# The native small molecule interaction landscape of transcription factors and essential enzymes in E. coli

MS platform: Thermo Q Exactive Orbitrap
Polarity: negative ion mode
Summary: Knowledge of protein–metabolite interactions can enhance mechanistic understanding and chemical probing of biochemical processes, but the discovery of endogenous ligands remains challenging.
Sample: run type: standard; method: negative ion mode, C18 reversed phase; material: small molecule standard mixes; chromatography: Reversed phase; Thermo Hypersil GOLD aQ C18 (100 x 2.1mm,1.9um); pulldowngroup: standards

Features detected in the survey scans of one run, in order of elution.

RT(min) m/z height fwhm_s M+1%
7.06 623.200 1.7e5 15 23
7.08 339.326 6.7e5 15 25
7.08 555.212 3.2e5 14 30
7.09 452.293 3.3e5 50 -
7.09 481.462 1.3e5 11 38
7.11 309.279 1.7e5 11 23
7.14 419.301 3.8e5 49 30
7.14 343.303 2.3e5 43 25
7.18 465.306 2.7e6 38 30
7.18 479.446 3.3e5 14 32
7.19 383.316 1.7e5 32 33
7.19 593.514 1.6e5 20 -
7.26 297.279 5.8e5 19 22
7.33 581.514 1.5e5 16 38
7.40 367.357 6.2e5 17 28
7.41 507.477 1.1e6 15 33
7.41 327.308 8.1e5 110 -
7.43 577.519 1.4e5 15 46
7.50 397.332 2.6e5 30 32
7.52 311.295 1.6e6 13 22
7.57 381.373 5.2e5 22 28
7.58 521.493 2.1e5 19 35
7.65 637.589 3.0e5 19 49
7.75 328.312 1.8e5 98 -
7.82 395.389 1.4e5 29 -
7.84 549.524 5.8e5 20 44
7.94 409.404 4.3e5 24 29
8.01 425.363 1.7e5 36 -
8.04 278.924 1.5e5 117 -
8.08 339.326 4.8e5 22 26
8.11 423.420 3.7e5 31 32
8.13 288.953 3.8e5 111 -
8.13 220.965 3.3e5 113 -
8.13 356.940 3.2e5 110 -
8.13 176.982 2.0e5 128 -
8.13 346.911 1.2e5 107 -
8.16 563.540 1.2e5 28 -
8.35 353.342 2.6e5 30 -
8.42 591.571 3.5e5 26 42
8.47 492.914 2.8e5 104 -
8.47 510.880 1.7e5 114 -
8.47 482.886 1.5e5 102 -
8.47 550.873 1.3e5 97 -
8.49 628.890 1.3e5 74 -
8.56 451.451 2.6e5 32 -
8.69 424.927 2.9e5 109 -
8.71 581.526 5.1e5 7 35
8.71 520.909 3.7e5 135 -
8.71 560.902 2.5e5 99 -
8.71 827.588 1.8e5 7 46
8.71 578.867 1.6e5 113 -
8.71 442.893 1.5e5 118 -
8.73 656.885 1.3e5 115 -
8.78 367.357 5.4e5 31 26
8.81 465.467 2.0e5 40 -
8.90 841.604 3.9e5 7 54
8.93 588.897 3.0e5 126 -
9.01 633.618 1.6e5 36 -
9.07 381.373 2.7e5 43 31
9.47 599.528 1.7e5 10 39
9.49 609.557 8.3e5 10 42
